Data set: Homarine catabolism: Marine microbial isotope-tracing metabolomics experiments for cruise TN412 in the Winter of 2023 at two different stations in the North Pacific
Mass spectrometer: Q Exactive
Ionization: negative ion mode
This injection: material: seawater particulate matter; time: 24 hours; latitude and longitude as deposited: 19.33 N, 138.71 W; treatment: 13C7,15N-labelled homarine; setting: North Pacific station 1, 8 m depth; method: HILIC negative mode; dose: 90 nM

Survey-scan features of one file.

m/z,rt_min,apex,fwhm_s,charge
109.003,24.09,9.0e4,11,-
117.091,24.09,8.3e4,9,-
610.798,24.09,6.2e4,5,-
94.979,24.11,3.5e5,55,-
156.942,24.14,2.4e5,13,-
222.915,24.14,1.8e5,11,-
325.891,24.14,1.0e5,5,-
158.975,24.14,7.6e4,9,-
73.028,24.15,3.7e5,93,-
61.017,24.15,3.6e5,6,-
378.874,24.15,3.0e5,7,-
142.962,24.15,1.8e5,16,-
262.908,24.15,1.4e5,11,-
115.039,24.15,1.3e5,29,-
89.023,24.15,8.9e4,28,-
206.937,24.15,8.8e4,11,-
124.002,24.15,5.6e4,7,-
286.923,24.17,4.4e5,15,-
248.927,24.17,2.6e5,10,-
354.892,24.18,1.1e5,8,-
451.852,24.18,8.4e4,4,-
549.319,24.18,7.3e4,8,-
344.877,24.20,1.6e5,14,-
284.407,24.20,1.1e5,6,-
78.918,24.20,1.0e5,7,-
61.036,24.20,8.5e4,9,-
410.368,24.23,3.5e5,10,-
247.931,24.23,2.2e5,12,-
168.961,24.25,2.2e5,7,-
458.859,24.25,2.1e5,13,-
397.860,24.25,1.9e5,11,-
304.403,24.26,3.0e5,13,-
524.830,24.26,2.6e5,24,-
549.818,24.26,1.8e5,9,-
434.844,24.26,1.2e5,8,-
85.028,24.26,1.1e5,38,-
283.906,24.28,4.8e5,13,-
349.883,24.28,1.9e5,6,-
328.879,24.28,1.5e5,12,-
157.015,24.29,4.1e5,59,-
390.870,24.29,2.9e5,14,-
376.881,24.29,2.5e5,11,-
87.008,24.29,2.2e5,44,-
243.919,24.29,2.0e5,7,-
292.912,24.29,2.0e5,11,-
101.023,24.29,2.0e5,17,-
230.947,24.29,1.6e5,8,-
61.115,24.31,2.6e5,43,-
193.073,24.31,2.6e5,9,-
226.054,24.31,1.6e5,26,-
112.003,24.31,1.2e5,5,-
93.033,24.32,3.6e5,40,-
141.030,24.32,2.9e5,9,-
94.004,24.32,2.1e5,4,-
381.880,24.32,1.7e5,8,-
79.029,24.32,1.7e5,9,-
101.035,24.34,1.9e5,42,-
165.041,24.34,1.6e5,11,-
185.971,24.34,1.6e5,7,-
357.386,24.35,3.7e5,24,-
155.964,24.35,2.1e5,10,-
199.955,24.35,1.6e5,5,-
123.970,24.37,4.3e5,24,-
569.314,24.37,2.5e5,16,-
304.902,24.37,2.2e5,17,-
602.803,24.37,2.2e5,15,-
101.060,24.38,3.2e5,95,-
213.073,24.38,2.4e5,22,-
226.911,24.38,1.8e5,8,-
61.001,24.41,3.6e5,12,-
410.867,24.41,3.0e5,17,-
838.390,24.41,2.9e5,8,-
761.252,24.41,2.5e5,26,-
157.123,24.41,2.4e5,24,-
549.319,24.43,4.1e5,28,2
515.851,24.43,3.9e5,14,-
736.797,24.43,3.3e5,12,-
364.874,24.43,2.2e5,16,-
557.842,24.44,3.3e5,10,-
335.398,24.44,2.1e5,17,-
87.019,24.44,2.1e5,11,-
697.440,24.46,4.0e5,10,-
792.743,24.46,3.9e5,21,-
473.860,24.46,3.5e5,17,-
149.035,24.46,2.7e5,31,-
676.111,24.47,3.8e5,16,-
754.751,24.47,3.4e5,21,-
463.350,24.47,3.0e5,33,-
710.117,24.49,4.7e5,16,-
150.962,24.49,4.5e5,37,-
496.338,24.49,3.8e5,22,-
730.784,24.49,3.4e5,14,-
773.433,24.49,3.4e5,18,-
816.084,24.49,2.7e5,7,-
855.725,24.50,4.8e5,19,-
183.983,24.50,4.7e5,20,-
684.109,24.50,3.7e5,21,-
790.073,24.50,2.8e5,6,-
614.301,24.50,2.7e5,7,-
652.816,24.52,4.8e5,23,-
758.782,24.52,4.6e5,16,-
702.792,24.52,4.1e5,7,-
158.007,24.52,3.7e5,53,-
811.762,24.52,3.4e5,13,-
102.989,24.52,2.8e5,23,-
668.786,24.52,2.7e5,7,-
146.979,24.52,2.5e5,20,-
151.050,24.52,2.2e5,5,-
230.947,24.52,2.2e5,13,-
789.738,24.53,4.8e5,18,-
402.372,24.53,4.4e5,23,-
873.378,24.53,4.3e5,17,-
621.792,24.53,4.3e5,25,-
655.789,24.53,4.1e5,21,-
878.209,24.53,2.9e5,17,-
507.334,24.53,2.5e5,17,-
661.788,24.53,2.5e5,4,-
304.403,24.53,1.8e5,7,-
689.448,24.55,4.5e5,14,-
480.853,24.55,4.5e5,27,-
803.070,24.55,4.4e5,14,-
708.270,24.55,4.2e5,20,-
395.372,24.55,2.4e5,8,-
397.860,24.55,2.0e5,12,-
185.971,24.55,1.8e5,5,-
697.280,24.56,3.3e5,9,-
527.831,24.56,2.8e5,17,-
101.035,24.56,2.8e5,30,-
215.074,24.56,2.0e5,12,-
155.964,24.56,2.0e5,7,-
277.925,24.58,4.8e5,24,-
782.074,24.58,4.4e5,14,-
315.402,24.58,3.6e5,23,-
860.381,24.58,3.3e5,13,-
852.719,24.58,2.5e5,10,-
124.001,24.58,2.4e5,19,-
168.961,24.58,2.2e5,16,-
94.992,24.58,2.0e5,9,-
760.093,24.59,4.8e5,6,-
822.753,24.59,4.4e5,15,-
270.929,24.59,4.4e5,31,-
800.771,24.59,3.7e5,21,-
101.988,24.59,3.7e5,29,-
485.854,24.59,2.8e5,27,-
145.983,24.61,4.4e5,34,-
454.853,24.61,4.3e5,14,-
190.943,24.61,3.8e5,33,-
727.781,24.61,3.8e5,10,-
864.717,24.61,3.8e5,23,-
313.918,24.61,3.7e5,22,-
767.748,24.61,3.6e5,22,3
717.446,24.61,3.2e5,23,-
100.039,24.61,3.2e5,48,-
774.749,24.61,2.7e5,22,-
337.390,24.61,2.6e5,15,-
237.932,24.61,2.3e5,12,-
128.034,24.61,2.2e5,31,-
377.902,24.62,4.8e5,13,-
769.770,24.62,4.5e5,25,-
711.433,24.62,4.3e5,9,-
719.430,24.62,4.1e5,16,-
732.761,24.62,3.7e5,15,-
167.960,24.62,3.3e5,33,-
648.453,24.62,2.4e5,14,-
145.978,24.64,4.0e5,22,-
123.970,24.64,3.2e5,15,-
168.972,24.64,2.4e5,34,-
825.393,24.65,3.0e5,12,-
496.835,24.65,2.5e5,16,-
162.030,24.65,1.8e5,13,-
71.982,24.67,4.4e5,27,-
120.019,24.67,4.3e5,15,-
171.960,24.67,4.0e5,23,-
754.417,24.67,3.8e5,7,-
833.742,24.67,3.4e5,20,-
124.971,24.67,3.2e5,35,-
683.815,24.67,2.2e5,4,-
199.955,24.67,1.3e5,10,-
724.772,24.68,4.9e5,21,-
129.030,24.68,3.2e5,29,-
177.946,24.68,2.8e5,34,-
87.008,24.68,2.7e5,26,-
515.851,24.68,2.4e5,10,-
369.386,24.68,1.9e5,5,-
261.918,24.68,1.8e5,5,-
357.386,24.70,3.9e5,5,-
343.897,24.70,3.1e5,31,-
644.298,24.70,2.3e5,25,-
516.832,24.71,2.5e5,10,-
314.918,24.71,1.7e5,6,-
390.870,24.73,3.1e5,7,-
337.888,24.73,2.6e5,3,-
410.867,24.73,2.5e5,6,-
364.874,24.73,1.6e5,6,-
94.029,24.74,4.7e5,27,-
85.040,24.74,2.6e5,39,-
71.013,24.74,1.9e5,8,-
116.034,24.74,1.8e5,14,-
61.017,24.76,4.4e5,5,-
67.029,24.76,3.4e5,20,-
112.039,24.76,2.6e5,16,-
112.003,24.76,2.1e5,14,-
165.041,24.76,2.0e5,21,-
129.091,24.76,1.5e5,15,-
127.014,24.76,1.4e5,15,-
138.019,24.76,1.1e5,13,-
376.881,24.77,2.4e5,5,-
304.902,24.77,2.3e5,8,-
115.014,24.77,2.3e5,19,-
344.877,24.77,2.2e5,5,-
215.074,24.77,2.0e5,19,-
397.860,24.77,1.7e5,8,-
283.906,24.79,4.4e5,15,-
304.404,24.79,1.8e5,13,-
92.049,24.79,1.6e5,15,-
458.859,24.79,1.5e5,8,-
226.054,24.79,1.2e5,14,-
354.892,24.79,9.8e4,8,-
143.107,24.81,2.0e5,16,-
89.013,24.81,2.0e5,16,-
101.023,24.81,1.9e5,22,-
147.067,24.81,1.8e5,21,-
79.029,24.81,1.6e5,15,-
170.056,24.81,1.4e5,12,-
239.930,24.81,1.2e5,8,-
204.970,24.81,8.6e4,5,-
270.943,24.81,8.4e4,6,-
398.870,24.81,7.8e4,7,-
110.024,24.82,4.8e5,21,-
123.055,24.82,4.5e5,31,-
135.019,24.82,3.3e5,24,-
171.067,24.82,1.7e5,13,-
124.014,24.82,1.6e5,12,-
88.003,24.82,1.3e5,14,-
115.039,24.82,1.3e5,13,-
135.038,24.82,1.1e5,8,-
76.003,24.84,3.3e5,42,-
85.028,24.84,1.1e5,9,-
210.059,24.84,1.0e5,11,-
219.088,24.84,9.0e4,7,-
100.003,24.85,3.2e5,29,-
102.019,24.85,2.6e5,28,-
157.123,24.85,1.6e5,15,-
313.903,24.85,1.3e5,5,-
727.762,24.85,7.2e4,6,-
214.080,24.87,1.4e5,14,-
112.014,24.87,8.9e4,8,-
80.916,24.87,7.8e4,10,-
394.851,24.87,6.7e4,7,-
142.061,24.87,6.2e4,7,-
78.918,24.88,7.4e4,7,-
164.082,24.88,6.5e4,7,-
220.084,24.90,7.9e4,7,-
102.055,24.91,8.2e4,8,-
93.020,24.91,4.9e4,6,-
61.988,24.91,4.7e4,6,-
82.040,24.93,2.6e5,6,-
61.004,24.93,5.2e4,6,-
152.034,24.93,5.0e4,4,-
90.970,24.95,4.2e5,9,-
